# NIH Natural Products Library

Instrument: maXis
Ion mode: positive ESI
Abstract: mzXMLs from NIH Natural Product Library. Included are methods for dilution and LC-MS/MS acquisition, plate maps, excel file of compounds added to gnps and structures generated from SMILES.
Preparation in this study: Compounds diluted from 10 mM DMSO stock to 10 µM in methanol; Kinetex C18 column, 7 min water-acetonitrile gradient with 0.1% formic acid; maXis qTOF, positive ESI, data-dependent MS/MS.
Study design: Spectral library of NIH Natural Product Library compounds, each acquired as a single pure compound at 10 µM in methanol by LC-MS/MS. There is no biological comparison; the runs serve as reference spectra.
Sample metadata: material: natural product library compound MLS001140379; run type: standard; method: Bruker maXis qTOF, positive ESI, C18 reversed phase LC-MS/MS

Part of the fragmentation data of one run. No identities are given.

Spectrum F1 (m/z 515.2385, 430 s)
143.0143 (999) | 115.0204 (324) | 207.0587 (228) | 511.8192 (224) | 184.8838 (204) | 123.8891 (176) | 172.1091 (176) | 508.2502 (176) | 277.2190 (164) | 115.0390 (156) | 226.9462 (152) | 284.1176 (148) | 144.0239 (144) | 133.0324 (136) | 142.9344 (132) | 355.3168 (132) | 513.3512 (132) | 330.2021 (124)

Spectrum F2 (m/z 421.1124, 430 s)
153.0571 (999) | 419.3036 (536) | 125.0638 (396) | 107.0496 (360) | 97.0676 (347) | 309.1305 (317) | 167.1839 (280) | 154.0526 (274) | 309.0477 (256) | 249.1071 (250) | 144.1386 (231) | 174.9906 (231) | 372.2462 (171) | 361.2502 (152) | 171.0654 (146) | 156.9938 (140) | 418.0737 (140) | 288.1204 (110)

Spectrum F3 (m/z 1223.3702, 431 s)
577.3326 (999) | 579.3362 (477) | 709.3710 (259) | 578.3365 (258) | 711.3746 (256) | 409.1396 (221) | 410.1415 (178) | 240.9577 (149) | 411.1470 (144) | 580.3322 (134) | 710.3878 (111) | 712.3966 (84) | 537.4002 (83) | 916.7593 (83) | 439.1441 (81) | 580.1870 (80) | 949.2276 (77) | 396.7479 (74)

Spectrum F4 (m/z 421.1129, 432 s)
153.0578 (999) | 109.8540 (503) | 126.0653 (424) | 154.0602 (416) | 339.0898 (416) | 250.1138 (400) | 184.8788 (368) | 418.4448 (328) | 109.1023 (312) | 287.1893 (312) | 309.8745 (312) | 321.1944 (304) | 419.2880 (304) | 419.3451 (288) | 125.0573 (280) | 171.0690 (280) | 174.9804 (280) | 284.8163 (280)

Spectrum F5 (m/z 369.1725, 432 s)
141.9750 (999) | 354.3352 (999) | 354.2003 (879) | 307.7271 (779) | 324.3338 (699) | 213.1024 (679) | 168.1325 (579) | 184.8788 (439) | 149.0376 (400) | 214.1322 (180)

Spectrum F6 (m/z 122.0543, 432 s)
106.0648 (999) | 108.0798 (510) | 115.9483 (510) | 102.0379 (364) | 107.0765 (354)

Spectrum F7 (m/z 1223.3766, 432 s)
577.3364 (999) | 579.3331 (584) | 578.3373 (268) | 409.1465 (219) | 711.3702 (186) | 709.3758 (183) | 580.3467 (158) | 410.1685 (129) | 713.4106 (109) | 411.1414 (106) | 410.1383 (100) | 581.3450 (82) | 582.1216 (82) | 710.3803 (72) | 199.9977 (66) | 240.9592 (66) | 557.2781 (66) | 537.3896 (63)

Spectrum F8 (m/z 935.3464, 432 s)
421.2529 (999) | 422.2580 (382) | 537.3963 (193) | 154.0578 (183) | 301.3019 (155) | 165.1522 (152) | 390.6787 (149) | 249.1107 (142) | 407.4602 (142) | 444.8606 (142) | 933.5902 (142) | 283.2633 (133) | 335.2125 (133) | 253.0781 (130) | 309.1270 (130) | 320.8734 (130) | 423.1727 (130) | 125.0417 (126)

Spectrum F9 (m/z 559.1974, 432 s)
462.2810 (999) | 455.8377 (927) | 135.0052 (909) | 281.3037 (891) | 249.0855 (854) | 460.5624 (763) | 513.3972 (672) | 413.2862 (618) | 287.1791 (581) | 450.4697 (581) | 227.1956 (563) | 320.8770 (527) | 557.4613 (527) | 387.3225 (509) | 273.0269 (490) | 467.4175 (490) | 513.3611 (490) | 393.9941 (454)

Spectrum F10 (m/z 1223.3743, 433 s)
577.3316 (999) | 579.3331 (756) | 709.3732 (374) | 578.3387 (317) | 710.3741 (314) | 411.1447 (273) | 410.1529 (180) | 711.3740 (180) | 580.3344 (164) | 409.1471 (157) | 581.3318 (106) | 712.3814 (84) | 709.4835 (75) | 187.9247 (73) | 171.0222 (60) | 288.0970 (59) | 555.3950 (59) | 932.1485 (59)

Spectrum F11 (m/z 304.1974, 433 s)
212.2340 (999) | 156.8894 (538) | 136.9918 (528) | 290.1783 (442) | 163.0283 (394) | 177.0822 (394) | 213.2358 (384) | 266.1446 (307)

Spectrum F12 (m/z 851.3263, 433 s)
537.3934 (999) | 538.3994 (296) | 226.9466 (156) | 456.8316 (152) | 143.0184 (141) | 346.7814 (123) | 676.0123 (103) | 335.2558 (99) | 423.9300 (97) | 522.9287 (95) | 371.1720 (90) | 551.1162 (88) | 181.9514 (84) | 540.3759 (83) | 293.2751 (81) | 507.2684 (81) | 538.8179 (81) | 539.3901 (81)

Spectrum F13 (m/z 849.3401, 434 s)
537.3948 (999) | 538.3987 (539) | 539.3911 (235) | 535.3724 (76) | 779.5584 (64) | 538.6101 (62) | 261.0907 (60) | 335.2191 (60) | 196.8044 (59) | 329.2157 (55) | 337.1791 (55) | 226.9614 (54) | 195.1606 (50) | 538.0163 (50) | 163.9623 (49) | 337.1255 (49) | 245.9416 (46) | 246.0758 (46)

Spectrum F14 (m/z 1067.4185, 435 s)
553.3754 (999) | 537.3926 (389) | 554.3624 (325) | 313.1763 (235) | 448.5325 (217) | 556.3853 (217) | 509.7414 (212) | 265.9856 (203) | 303.1181 (203) | 424.1642 (203) | 551.3981 (203) | 556.2914 (203) | 524.9105 (199) | 539.4016 (194) | 241.9378 (190) | 216.9253 (185) | 311.1087 (185) | 526.1151 (181)

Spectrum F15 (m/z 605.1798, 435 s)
537.3945 (999) | 129.9881 (547) | 538.4016 (472) | 539.3840 (439) | 325.2338 (385) | 155.0746 (364) | 197.9761 (344) | 400.9819 (324) | 331.8608 (317) | 203.0602 (304) | 220.9746 (297) | 262.0467 (297) | 279.2024 (297) | 184.8786 (283) | 603.4189 (283) | 150.1353 (277) | 284.8799 (270) | 456.3389 (230)

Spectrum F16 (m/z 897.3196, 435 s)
537.4015 (999) | 539.3818 (580) | 383.2059 (548) | 538.2776 (532) | 222.1775 (491) | 385.1786 (491) | 382.8346 (419) | 158.9637 (395) | 243.9480 (395) | 172.1093 (354) | 330.1264 (346) | 226.9557 (330) | 299.0121 (330) | 173.1160 (314) | 369.2071 (314) | 388.8474 (314) | 222.1478 (306) | 297.1359 (306)

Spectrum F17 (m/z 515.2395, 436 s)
143.0167 (999) | 105.0027 (222) | 115.0219 (175) | 133.0288 (163) | 473.9110 (119) | 144.0187 (111) | 145.0143 (107) | 161.0235 (107) | 215.1758 (105) | 134.0332 (101) | 135.9037 (101) | 308.2192 (101) | 175.9557 (95) | 513.4371 (95) | 145.0328 (93) | 149.1298 (93) | 227.0303 (93) | 249.0193 (89)

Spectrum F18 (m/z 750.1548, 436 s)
709.3800 (999) | 711.3791 (531) | 710.3796 (494) | 712.3848 (216) | 693.3499 (171) | 694.3513 (103) | 695.3539 (88) | 696.3555 (85) | 653.3250 (72) | 331.1528 (45) | 442.2889 (43) | 488.1850 (37) | 710.2564 (37) | 436.7993 (33) | 709.2660 (32) | 487.1880 (31) | 441.2933 (31) | 637.2844 (31)

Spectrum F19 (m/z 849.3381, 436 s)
537.3921 (999) | 538.4027 (391) | 144.0121 (65) | 537.9000 (65) | 539.3885 (65) | 209.0770 (62) | 197.9760 (58) | 779.5364 (58) | 552.7199 (55) | 175.9557 (53) | 335.2263 (52) | 418.7253 (52) | 477.4009 (52) | 184.8891 (50) | 393.9700 (50) | 537.2574 (50) | 541.4405 (48) | 338.1071 (47)

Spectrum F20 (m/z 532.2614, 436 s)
529.8104 (999) | 219.2059 (869) | 130.0153 (847) | 143.0182 (825) | 144.0273 (825) | 385.1863 (825) | 530.3644 (782) | 107.1361 (760) | 490.2980 (739) | 128.9553 (717) | 482.3723 (717) | 488.3169 (695) | 133.0285 (673) | 145.0146 (652) | 423.2008 (652) | 424.3521 (652) | 384.2221 (630) | 445.2674 (630)

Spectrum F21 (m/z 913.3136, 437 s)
399.2090 (999) | 400.2129 (500) | 184.8840 (142) | 537.3965 (140) | 401.2064 (128) | 538.3881 (124) | 186.8784 (93) | 221.0663 (84) | 910.7015 (82) | 537.3907 (81) | 322.8226 (78) | 592.8010 (76) | 854.5244 (75) | 125.0527 (73) | 159.1483 (72) | 242.9356 (72) | 243.0690 (69) | 314.0609 (67)

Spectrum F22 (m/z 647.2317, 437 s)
235.0549 (999) | 134.0770 (907) | 487.3849 (907) | 291.1089 (845) | 395.8170 (768) | 156.9913 (753) | 174.9355 (722) | 561.1368 (692) | 171.1158 (676) | 158.9651 (646) | 353.8741 (630) | 121.0107 (615) | 371.1681 (615) | 391.1584 (615) | 147.1096 (599) | 565.1277 (599) | 190.1631 (584) | 442.2905 (584)

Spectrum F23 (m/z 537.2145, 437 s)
436.2880 (999) | 195.7950 (981) | 145.0074 (963) | 369.2115 (908) | 370.2065 (890) | 267.8684 (835) | 370.7160 (835) | 466.9999 (835) | 274.2251 (781) | 398.1251 (781) | 525.5994 (781) | 141.0515 (763) | 401.8867 (763) | 242.8551 (745) | 357.1391 (745) | 385.1670 (745) | 387.4280 (745) | 479.8090 (745)

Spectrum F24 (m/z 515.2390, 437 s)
143.0168 (999) | 115.0222 (394) | 161.0284 (353) | 105.0010 (267) | 142.9417 (127) | 133.0286 (116) | 145.0114 (113) | 144.0169 (104) | 119.0157 (98) | 391.2688 (95) | 268.8433 (89) | 513.4149 (83) | 136.0291 (77) | 501.3866 (74) | 287.1790 (71) | 372.1659 (59) | 98.9494 (41)

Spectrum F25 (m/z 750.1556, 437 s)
709.3788 (999) | 711.3796 (515) | 710.3819 (400) | 712.3779 (230) | 693.3514 (156) | 694.3539 (93) | 695.3486 (78) | 331.1548 (61) | 315.0532 (58) | 696.3441 (56) | 653.3175 (45) | 654.3196 (44) | 317.0491 (38) | 713.3809 (36) | 487.0864 (32) | 635.0324 (31) | 655.2981 (31)

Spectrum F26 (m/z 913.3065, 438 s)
399.2106 (999) | 400.2182 (225) | 537.3865 (199) | 158.9601 (183) | 401.2066 (150) | 167.9854 (141) | 360.6532 (123) | 538.4059 (112) | 670.2292 (112) | 310.8350 (104) | 466.1530 (101) | 243.9605 (99) | 226.9495 (97) | 366.8214 (97) | 130.0789 (93) | 295.1529 (90) | 395.1087 (90) | 399.2668 (90)

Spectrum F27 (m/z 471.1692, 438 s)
289.7615 (999) | 333.2001 (959) | 161.0270 (877) | 199.1344 (877) | 184.8910 (815) | 469.1486 (815) | 457.2195 (714) | 468.4677 (694) | 341.1892 (673) | 353.2194 (591) | 426.2116 (571) | 466.9870 (510) | 469.3512 (510) | 107.0538 (265)

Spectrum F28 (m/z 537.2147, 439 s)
479.1855 (999) | 265.0385 (830) | 521.4095 (830) | 337.8225 (813) | 146.0157 (779) | 518.2059 (779) | 382.9513 (762) | 340.0650 (745) | 358.0572 (728) | 393.1250 (728) | 126.9517 (711) | 457.3298 (711) | 471.2327 (711) | 144.1124 (694) | 177.9546 (694) | 222.8067 (694) | 412.7558 (694) | 485.8175 (694)

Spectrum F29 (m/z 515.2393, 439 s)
143.0170 (999) | 161.0267 (249) | 115.0216 (248) | 133.0281 (201) | 144.0225 (146) | 145.0117 (94) | 106.0348 (84) | 130.1605 (79) | 395.3182 (79) | 513.4235 (79) | 235.1170 (62) | 304.0994 (62) | 512.3688 (62) | 172.1196 (57) | 395.0887 (57) | 146.0301 (55) | 105.0035 (50) | 128.9576 (50)

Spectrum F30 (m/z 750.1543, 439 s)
709.3840 (999) | 710.3821 (438) | 711.3820 (401) | 712.3835 (174) | 694.3557 (100) | 693.3497 (79) | 696.3445 (72) | 695.3500 (71) | 653.3261 (42) | 713.3935 (37) | 537.3967 (35) | 388.1999 (33) | 331.1438 (32) | 678.2961 (32) | 505.1906 (31)

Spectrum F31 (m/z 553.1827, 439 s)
550.6295 (999) | 127.0346 (348) | 522.2870 (333) | 95.0138 (325) | 119.9620 (310) | 164.1101 (288) | 250.1701 (280) | 551.4008 (272) | 551.6021 (272) | 363.2239 (265) | 551.6398 (265) | 231.9569 (257) | 430.2682 (257) | 507.2593 (257) | 279.1710 (250) | 551.3496 (242) | 490.3552 (235) | 213.1428 (212)

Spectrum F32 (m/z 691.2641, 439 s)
537.3911 (999) | 336.8903 (645) | 246.0258 (607) | 415.7777 (569) | 677.6276 (569) | 173.0759 (556) | 591.3530 (531) | 607.3491 (531) | 118.9679 (518) | 371.1719 (493) | 488.3564 (493) | 623.4544 (493) | 268.8300 (480) | 312.8734 (480) | 338.1335 (480) | 332.2088 (468) | 538.3824 (468) | 545.3701 (468)

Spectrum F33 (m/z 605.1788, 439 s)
537.3934 (999) | 603.4350 (466) | 603.4439 (453) | 538.3983 (329) | 247.0539 (275) | 184.8894 (240) | 198.0180 (235) | 369.1998 (218) | 244.1158 (191) | 281.1999 (191) | 138.1005 (182) | 318.1834 (164) | 538.1711 (164) | 323.1624 (160) | 447.3570 (160) | 335.2703 (155) | 502.5903 (151) | 544.4548 (151)

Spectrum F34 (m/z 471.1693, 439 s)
170.1619 (999) | 253.0018 (884) | 317.2823 (826) | 334.9497 (807) | 200.8765 (749) | 251.1879 (711) | 301.2117 (711) | 309.0443 (711) | 172.1225 (615) | 329.1073 (615) | 168.8945 (557) | 257.7663 (500) | 459.2130 (423) | 468.0884 (346) | 157.0562 (211) | 425.2258 (211) | 329.3889 (154) | 117.9541 (96)

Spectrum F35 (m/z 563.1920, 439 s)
561.4026 (999) | 560.4344 (396) | 529.3244 (335) | 400.0572 (309) | 282.2789 (302) | 283.2830 (302) | 527.3664 (268) | 560.3072 (261) | 155.0621 (241) | 177.1166 (235) | 376.1502 (235) | 560.8067 (221) | 560.3668 (208) | 213.0179 (201) | 317.1866 (194) | 559.4125 (194) | 249.0318 (181) | 250.9861 (174)

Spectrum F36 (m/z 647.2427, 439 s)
147.1143 (999) | 184.8813 (844) | 561.3960 (821) | 347.1785 (749) | 135.0027 (666) | 189.1681 (666) | 236.0610 (666) | 105.0758 (642) | 385.1902 (595) | 368.1259 (583) | 269.8753 (571) | 133.0981 (547) | 253.8795 (547) | 489.9851 (547) | 99.1355 (535) | 173.0164 (535) | 518.3464 (535) | 537.4057 (524)

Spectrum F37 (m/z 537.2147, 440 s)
370.2012 (999) | 369.2057 (834) | 371.0184 (582) | 369.2308 (530) | 523.3040 (495) | 157.9978 (486) | 223.0622 (486) | 281.0566 (469) | 101.0190 (452) | 433.8839 (443) | 198.8309 (434) | 534.9116 (434) | 312.9296 (417) | 517.8343 (408) | 190.9515 (400) | 244.9311 (391) | 255.9162 (382) | 424.0936 (382)

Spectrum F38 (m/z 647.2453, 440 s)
347.1663 (999) | 483.8189 (966) | 393.2906 (950) | 129.9902 (835) | 561.3964 (835) | 347.0629 (803) | 121.0106 (786) | 273.1349 (786) | 591.3866 (786) | 161.1305 (753) | 133.1015 (737) | 270.1826 (737) | 123.0112 (721) | 291.1144 (721) | 378.8376 (721) | 334.0614 (704) | 376.8491 (704) | 641.9266 (688)

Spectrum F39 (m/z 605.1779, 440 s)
537.3906 (999) | 603.4478 (966) | 538.3973 (500) | 537.1279 (304) | 385.1783 (282) | 539.3936 (282) | 226.9582 (266) | 287.1550 (250) | 602.0582 (244) | 227.1322 (239) | 200.9526 (228) | 569.3557 (223) | 538.6050 (217) | 197.9703 (212) | 177.1006 (206) | 536.5284 (206) | 266.9893 (190) | 566.0220 (190)

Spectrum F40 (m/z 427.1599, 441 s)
412.1897 (999) | 425.2954 (851) | 385.2525 (759) | 301.1356 (685) | 311.2930 (666) | 425.5006 (648) | 425.3528 (555) | 371.1909 (537) | 309.0232 (463) | 310.1017 (370) | 316.9313 (333) | 310.9400 (315) | 313.9444 (222) | 131.1091 (93) | 269.7624 (93) | 347.0629 (93)

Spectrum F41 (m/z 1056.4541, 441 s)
537.3934 (999) | 538.3975 (916) | 539.3950 (386) | 540.3961 (160)

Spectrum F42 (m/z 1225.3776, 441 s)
577.3306 (999) | 579.3311 (592) | 578.3339 (308) | 709.3747 (166) | 409.1412 (152) | 711.3741 (135) | 710.3762 (127) | 580.3314 (124) | 411.1420 (98) | 581.3322 (81) | 240.9574 (68) | 712.3893 (66) | 537.3962 (42) | 713.3701 (33) | 242.9549 (30)

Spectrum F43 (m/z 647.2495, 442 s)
147.1174 (999) | 235.0555 (862) | 347.1689 (774) | 122.0219 (539) | 441.2923 (539) | 293.1177 (529) | 130.1648 (480) | 209.1802 (480) | 562.3767 (470) | 471.5689 (431) | 245.1114 (421) | 139.0092 (411) | 645.4755 (411) | 137.0241 (402) | 339.1547 (402) | 392.2841 (402) | 252.8652 (392) | 286.1538 (392)

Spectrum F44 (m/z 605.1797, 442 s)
603.4419 (999) | 537.3922 (917) | 538.3953 (398) | 603.3666 (203) | 519.8282 (195) | 339.1987 (192) | 335.2587 (181) | 296.8711 (171) | 435.2981 (164) | 325.1110 (156) | 375.0618 (156) | 602.3699 (156) | 287.1205 (146) | 357.8381 (142) | 116.9918 (139) | 142.9366 (139) | 215.0032 (135) | 246.1533 (135)

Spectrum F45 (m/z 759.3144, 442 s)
647.4515 (999) | 580.7375 (595) | 352.8109 (583) | 535.3262 (571) | 246.9815 (559) | 268.0371 (547) | 186.0763 (535) | 200.8564 (535) | 286.7972 (535) | 517.3218 (500) | 756.5062 (500) | 158.9648 (488) | 377.3355 (488) | 537.3752 (488) | 623.3240 (452) | 700.3666 (452) | 536.3386 (440) | 537.4067 (440)

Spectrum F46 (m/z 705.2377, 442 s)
703.4407 (999) | 154.1314 (657) | 226.9498 (631) | 490.3234 (618) | 218.1518 (605) | 324.1500 (605) | 492.3219 (592) | 450.3077 (539) | 701.4257 (539) | 235.8648 (526) | 355.2450 (513) | 389.2547 (513) | 485.6718 (500) | 703.3668 (486) | 173.0423 (473) | 389.1722 (434) | 537.3777 (421) | 545.4016 (408)

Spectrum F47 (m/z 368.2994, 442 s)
339.1474 (999) | 324.3256 (695) | 312.3238 (673) | 210.1340 (608) | 316.1058 (500) | 321.1505 (413) | 282.2750 (347) | 105.9526 (109)

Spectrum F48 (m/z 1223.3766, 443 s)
577.1143 (999) | 579.1109 (436) | 578.1132 (323) | 709.1070 (275) | 408.9882 (152) | 580.1057 (125) | 410.9832 (111) | 240.8666 (109) | 711.1065 (70) | 710.1080 (53) | 712.1122 (46) | 242.8661 (45) | 537.1902 (43) | 409.9896 (39) | 581.1183 (33)

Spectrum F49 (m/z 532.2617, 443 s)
142.9597 (999) | 530.1919 (379) | 97.0716 (348) | 484.1985 (335) | 114.9759 (316) | 133.0114 (291) | 184.8105 (272) | 108.1169 (266) | 143.9596 (266) | 160.9677 (266) | 178.9656 (253) | 188.9917 (253) | 132.9336 (247) | 529.1959 (234) | 158.8967 (228) | 263.0295 (221) | 342.1286 (221) | 104.9601 (215)

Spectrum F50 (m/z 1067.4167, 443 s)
553.1570 (999) | 537.1874 (416) | 554.1534 (354) | 551.2012 (191) | 377.0680 (174) | 553.0439 (147) | 554.0557 (143) | 129.9427 (134) | 377.7252 (117) | 539.1956 (117) | 538.1827 (110) | 555.1510 (108) | 419.0331 (106) | 554.2039 (101) | 619.0052 (101) | 160.8718 (97) | 347.7052 (97) | 373.3869 (97)

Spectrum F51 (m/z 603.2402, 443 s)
537.1883 (999) | 538.1851 (491) | 246.0574 (432) | 228.0478 (338) | 125.0448 (293) | 146.0151 (248) | 153.0493 (243) | 310.0392 (243) | 157.9524 (225) | 534.2330 (225) | 414.8886 (221) | 539.7850 (216) | 549.2715 (216) | 364.1776 (212) | 202.0875 (198) | 274.0298 (198) | 370.0437 (185) | 475.0123 (185)

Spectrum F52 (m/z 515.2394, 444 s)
142.9619 (999) | 114.9768 (417) | 132.9825 (154) | 118.9694 (133) | 202.0451 (125) | 344.0486 (124) | 104.9610 (112) | 143.9657 (100) | 160.9625 (100) | 456.1342 (95) | 404.0544 (93) | 248.0341 (65) | 115.9745 (64) | 175.0442 (59) | 203.0450 (59) | 175.0618 (55) | 122.0129 (53) | 104.8766 (51)

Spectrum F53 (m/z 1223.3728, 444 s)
577.1146 (999) | 579.1105 (396) | 578.1166 (312) | 709.1077 (245) | 408.9852 (169) | 580.1161 (159) | 711.1075 (132) | 710.1161 (94) | 240.8655 (87) | 410.9850 (76) | 242.8647 (65) | 409.9906 (54) | 581.1099 (38) | 712.1116 (35) | 243.8672 (34) | 411.9880 (34) | 537.1804 (33) | 577.1908 (32)

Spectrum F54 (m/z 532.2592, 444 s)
142.9625 (999) | 530.0794 (487) | 530.1824 (366) | 119.0472 (311) | 216.0315 (311) | 162.9660 (292) | 304.8200 (292) | 313.1588 (286) | 105.9595 (280) | 158.8994 (262) | 199.0554 (262) | 184.8134 (256) | 529.1522 (256) | 159.0424 (244) | 504.9663 (244) | 530.2856 (238) | 216.9069 (231) | 311.0916 (225)

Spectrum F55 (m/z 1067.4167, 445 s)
553.1535 (999) | 537.1903 (903) | 538.1868 (410) | 553.0387 (255) | 554.0443 (218) | 555.1489 (190) | 556.1552 (182) | 551.1912 (170) | 554.1519 (167) | 539.1608 (149) | 552.1903 (139) | 222.0896 (134) | 225.0438 (129) | 537.2505 (124) | 493.1994 (121) | 437.0609 (119) | 449.4783 (119) | 236.8367 (116)

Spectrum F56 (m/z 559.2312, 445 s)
301.1050 (999) | 480.1879 (731) | 226.8837 (671) | 302.0954 (671) | 466.8514 (656) | 301.0862 (626) | 409.3669 (612) | 445.1813 (612) | 174.0644 (596) | 301.0954 (596) | 479.1550 (596) | 556.9613 (582) | 177.0437 (567) | 282.9238 (552) | 483.0570 (552) | 431.0289 (477) | 501.9525 (462) | 556.1539 (462)

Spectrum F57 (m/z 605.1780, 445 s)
537.1840 (999) | 538.1930 (432) | 603.2173 (252) | 539.1925 (215) | 274.0379 (171) | 605.1813 (154) | 348.0917 (150) | 603.1683 (144) | 246.0551 (140) | 453.3637 (113) | 602.1216 (111) | 146.0159 (102) | 201.0537 (98) | 474.5576 (98) | 543.1516 (98) | 561.1817 (98) | 191.0685 (94) | 430.0710 (94)

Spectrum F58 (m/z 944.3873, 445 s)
430.1327 (999) | 537.1879 (926) | 431.1342 (607) | 318.0535 (346) | 226.8628 (244) | 538.1895 (208) | 435.0981 (204) | 400.6888 (181) | 431.0335 (181) | 133.0278 (178) | 432.1364 (165) | 755.8633 (162) | 284.1703 (145) | 336.0756 (145) | 420.0649 (142) | 426.4431 (142) | 125.8630 (139) | 425.0553 (139)

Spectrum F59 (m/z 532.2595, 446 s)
143.0136 (999) | 119.0860 (392) | 105.0061 (339) | 133.0277 (309) | 101.0207 (303) | 145.0061 (274) | 171.0138 (274) | 482.3960 (268) | 405.2558 (262) | 529.3869 (262) | 529.4190 (262) | 115.0231 (256) | 385.1695 (256) | 529.8174 (256) | 203.1106 (250) | 161.0293 (244) | 116.0193 (238) | 278.1568 (238)

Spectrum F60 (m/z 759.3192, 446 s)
647.4411 (999) | 535.3267 (891) | 757.5562 (541) | 538.4281 (533) | 175.9609 (466) | 391.2778 (458) | 107.9682 (433) | 250.1747 (400) | 390.3939 (366) | 279.1520 (350) | 331.1857 (341) | 350.1203 (341) | 517.2941 (341) | 619.6022 (325) | 677.3406 (325) | 311.0741 (308) | 503.3387 (308) | 556.1439 (308)
